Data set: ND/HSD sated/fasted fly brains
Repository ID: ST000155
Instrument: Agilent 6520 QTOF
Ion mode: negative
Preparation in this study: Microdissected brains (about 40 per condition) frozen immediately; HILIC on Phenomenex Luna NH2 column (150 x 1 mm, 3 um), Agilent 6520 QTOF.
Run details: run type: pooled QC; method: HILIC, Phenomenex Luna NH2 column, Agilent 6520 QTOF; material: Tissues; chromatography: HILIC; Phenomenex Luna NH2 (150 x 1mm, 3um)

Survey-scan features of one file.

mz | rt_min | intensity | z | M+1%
154.060 | 15.52 | 1.2e3 | - | -
192.952 | 15.52 | 8.1e2 | - | -
195.083 | 15.53 | 7.7e2 | - | -
176.045 | 15.55 | 1.1e3 | - | -
247.044 | 15.55 | 7.2e2 | - | -
188.904 | 15.57 | 1.2e3 | - | -
217.005 | 15.57 | 7.0e2 | - | -
227.947 | 15.60 | 7.5e2 | - | -
220.887 | 15.62 | 1.8e3 | - | -
275.948 | 15.63 | 1.3e3 | - | -
291.924 | 15.63 | 1.2e3 | - | -
340.979 | 15.63 | 6.8e2 | - | -
275.952 | 15.65 | 1.2e3 | - | -
194.006 | 15.65 | 1.2e3 | - | -
155.011 | 15.65 | 1.0e3 | - | -
211.973 | 15.65 | 7.3e2 | - | -
362.964 | 15.67 | 1.1e3 | - | -
309.031 | 15.67 | 1.0e3 | - | -
287.957 | 15.67 | 9.1e2 | - | -
983.996 | 15.67 | 7.9e2 | - | -
225.954 | 15.67 | 7.4e2 | - | -
209.978 | 15.68 | 2.1e3 | - | -
325.005 | 15.68 | 2.1e3 | - | -
114.020 | 15.68 | 1.8e3 | - | -
383.971 | 15.68 | 1.1e3 | - | -
225.951 | 15.68 | 9.8e2 | - | -
71.015 | 15.68 | 8.9e2 | - | -
88.041 | 15.70 | 2.0e3 | - | -
346.987 | 15.70 | 1.2e3 | - | -
121.029 | 15.70 | 7.4e2 | - | -
248.972 | 15.72 | 1.5e3 | - | -
214.926 | 15.72 | 7.7e2 | - | -
343.951 | 15.73 | 7.2e2 | - | -
236.861 | 15.73 | 7.1e2 | - | -
361.000 | 15.75 | 8.2e2 | - | -
152.933 | 15.78 | 7.0e2 | - | -
248.869 | 15.80 | 9.0e2 | - | -
171.138 | 15.82 | 9.7e2 | - | -
247.041 | 15.82 | 6.9e2 | - | -
339.020 | 15.83 | 1.2e3 | - | -
375.017 | 15.83 | 9.1e2 | - | -
208.019 | 15.83 | 9.0e2 | - | -
880.027 | 15.85 | 1.3e3 | - | -
956.974 | 15.85 | 1.2e3 | - | -
337.061 | 15.85 | 9.4e2 | - | -
317.947 | 15.85 | 8.2e2 | - | -
289.964 | 15.87 | 1.3e3 | - | -
239.965 | 15.87 | 1.0e3 | - | -
369.010 | 15.87 | 9.7e2 | - | -
211.061 | 15.87 | 7.4e2 | - | -
353.037 | 15.88 | 1.4e3 | - | -
239.969 | 15.88 | 9.7e2 | - | -
102.056 | 15.88 | 9.6e2 | - | -
684.081 | 15.88 | 7.9e2 | - | -
847.110 | 15.88 | 7.6e2 | - | -
223.994 | 15.90 | 2.2e3 | - | -
397.989 | 15.90 | 1.0e3 | - | -
305.940 | 15.92 | 1.2e3 | - | -
390.989 | 15.92 | 1.1e3 | - | -
208.022 | 15.92 | 6.9e2 | - | -
317.942 | 15.93 | 1.1e3 | - | -
562.034 | 15.95 | 1.9e3 | - | -
169.031 | 15.95 | 9.0e2 | - | -
155.944 | 15.95 | 8.9e2 | - | -
301.971 | 15.97 | 9.6e2 | - | -
154.059 | 15.98 | 6.9e2 | - | -
174.956 | 16.00 | 1.6e3 | - | -
288.907 | 16.05 | 7.4e2 | - | -
188.934 | 16.07 | 9.0e2 | - | -
156.940 | 16.10 | 1.0e3 | - | -
283.263 | 16.10 | 1.0e3 | - | -
214.912 | 16.10 | 8.6e2 | - | -
196.909 | 16.12 | 7.7e2 | - | -
212.907 | 16.12 | 7.2e2 | - | -
270.876 | 16.13 | 1.2e3 | - | -
192.954 | 16.15 | 7.3e2 | - | -
234.919 | 16.17 | 1.1e3 | - | -
691.976 | 16.18 | 9.8e2 | - | -
152.930 | 16.18 | 7.1e2 | - | -
154.063 | 16.23 | 7.0e2 | - | -
227.201 | 16.25 | 6.8e2 | - | -
188.904 | 16.30 | 1.8e3 | - | -
214.912 | 16.30 | 8.0e2 | - | -
174.954 | 16.32 | 1.8e3 | - | -
171.136 | 16.32 | 7.6e2 | - | -
60.994 | 16.32 | 7.4e2 | - | -
234.922 | 16.37 | 1.6e3 | - | -
230.856 | 16.37 | 8.0e2 | - | -
134.972 | 16.37 | 6.7e2 | - | -
270.930 | 16.38 | 7.3e2 | - | -
156.912 | 16.40 | 8.2e2 | - | -
269.064 | 16.42 | 1.0e3 | - | -
192.951 | 16.43 | 7.3e2 | - | -
286.914 | 16.45 | 1.7e3 | - | -
277.091 | 16.47 | 6.8e2 | - | -
248.870 | 16.50 | 1.3e3 | - | -
230.861 | 16.50 | 8.7e2 | - | -
336.898 | 16.52 | 1.4e3 | - | -
131.082 | 16.53 | 7.7e2 | - | -
120.038 | 16.53 | 6.7e2 | - | -
277.086 | 16.55 | 1.1e3 | - | -
152.933 | 16.57 | 7.1e2 | - | -
996.002 | 16.58 | 9.4e2 | - | -
192.903 | 16.60 | 1.9e3 | - | -
171.140 | 16.60 | 8.8e2 | - | -
364.885 | 16.60 | 6.8e2 | - | -
236.861 | 16.63 | 1.8e3 | - | -
255.231 | 16.63 | 1.2e3 | - | -
294.885 | 16.63 | 8.1e2 | - | -
150.938 | 16.65 | 1.3e3 | - | -
152.930 | 16.65 | 8.2e2 | - | -
352.854 | 16.67 | 8.8e2 | - | -
214.911 | 16.67 | 8.6e2 | - | -
247.049 | 16.67 | 6.9e2 | - | -
171.138 | 16.68 | 8.5e2 | - | -
235.181 | 16.68 | 7.8e2 | - | -
211.059 | 16.68 | 7.0e2 | - | -
208.936 | 16.70 | 8.4e2 | - | -
114.926 | 16.72 | 2.1e3 | - | -
190.899 | 16.72 | 8.3e2 | - | -
140.937 | 16.75 | 1.5e3 | - | -
248.869 | 16.75 | 1.1e3 | - | -
143.107 | 16.75 | 8.8e2 | - | -
249.024 | 16.77 | 8.4e2 | - | -
254.878 | 16.77 | 7.2e2 | - | -
293.081 | 16.80 | 2.2e3 | - | -
247.043 | 16.82 | 8.1e2 | - | -
128.034 | 16.85 | 8.9e2 | - | -
217.083 | 16.87 | 1.9e3 | - | -
196.906 | 16.88 | 8.8e2 | - | -
288.910 | 16.93 | 1.1e3 | - | -
445.053 | 16.98 | 2.0e3 | - | -
214.912 | 17.02 | 1.0e3 | - | -
296.084 | 17.03 | 1.2e3 | - | -
312.059 | 17.05 | 1.8e3 | - | -
188.906 | 17.10 | 1.1e3 | - | -
275.109 | 17.10 | 1.0e3 | - | -
1030.000 | 17.12 | 6.8e2 | - | -
141.016 | 17.13 | 1.4e3 | - | -
152.932 | 17.15 | 9.9e2 | - | -
196.906 | 17.17 | 1.2e3 | - | -
312.900 | 17.18 | 7.8e2 | - | -
122.970 | 17.18 | 7.8e2 | - | -
294.888 | 17.22 | 1.2e3 | - | -
248.971 | 17.25 | 1.5e3 | - | -
270.880 | 17.25 | 1.5e3 | - | -
1030.014 | 17.25 | 6.8e2 | - | -
288.911 | 17.28 | 1.5e3 | - | -
255.233 | 17.30 | 1.3e3 | - | -
247.044 | 17.30 | 8.9e2 | - | -
143.107 | 17.37 | 8.2e2 | - | -
165.017 | 17.37 | 7.1e2 | - | -
196.908 | 17.38 | 1.1e3 | - | -
233.047 | 17.38 | 8.1e2 | - | -
188.901 | 17.42 | 1.2e3 | - | -
294.891 | 17.45 | 1.1e3 | - | -
370.868 | 17.48 | 1.3e3 | - | -
1030.007 | 17.48 | 1.1e3 | - | -
212.911 | 17.50 | 8.2e2 | - | -
173.102 | 17.53 | 1.1e3 | - | -
350.047 | 17.57 | 7.2e2 | - | -
337.901 | 17.65 | 7.6e2 | - | -
171.136 | 17.65 | 6.8e2 | - | -
196.904 | 17.68 | 1.1e3 | - | -
247.042 | 17.68 | 8.2e2 | - | -
325.018 | 17.68 | 7.6e2 | - | -
174.058 | 17.68 | 6.7e2 | - | -
155.947 | 17.70 | 2.3e3 | - | -
140.938 | 17.70 | 1.1e3 | - | -
171.006 | 17.70 | 1.0e3 | - | -
248.869 | 17.73 | 7.3e2 | - | -
122.967 | 17.73 | 7.0e2 | - | -
255.231 | 17.75 | 1.3e3 | - | -
270.887 | 17.75 | 1.2e3 | - | -
257.925 | 17.75 | 9.0e2 | - | -
1030.014 | 17.75 | 7.2e2 | - | -
171.140 | 17.75 | 7.2e2 | - | -
194.939 | 17.77 | 1.3e3 | - | -
151.985 | 17.77 | 6.8e2 | - | -
176.046 | 17.78 | 8.2e2 | - | -
134.971 | 17.78 | 7.3e2 | - | -
312.904 | 17.80 | 1.2e3 | - | -
171.137 | 17.82 | 7.5e2 | - | -
196.908 | 17.83 | 1.3e3 | - | -
120.014 | 17.85 | 1.0e3 | - | -
311.902 | 17.85 | 9.4e2 | - | -
337.896 | 17.88 | 1.0e3 | - | -
220.887 | 17.90 | 8.1e2 | - | -
176.981 | 17.92 | 7.4e2 | - | -
138.941 | 17.93 | 1.5e3 | - | -
173.100 | 17.95 | 1.1e3 | - | -
173.104 | 17.97 | 1.0e3 | - | -
192.902 | 17.98 | 1.5e3 | - | -
94.981 | 17.98 | 8.2e2 | - | -
1030.017 | 18.00 | 8.6e2 | - | -
257.924 | 18.00 | 8.4e2 | - | -
143.106 | 18.00 | 7.3e2 | - | -
430.838 | 18.02 | 1.0e3 | - | -
270.885 | 18.03 | 1.2e3 | - | -
255.234 | 18.03 | 1.1e3 | - | -
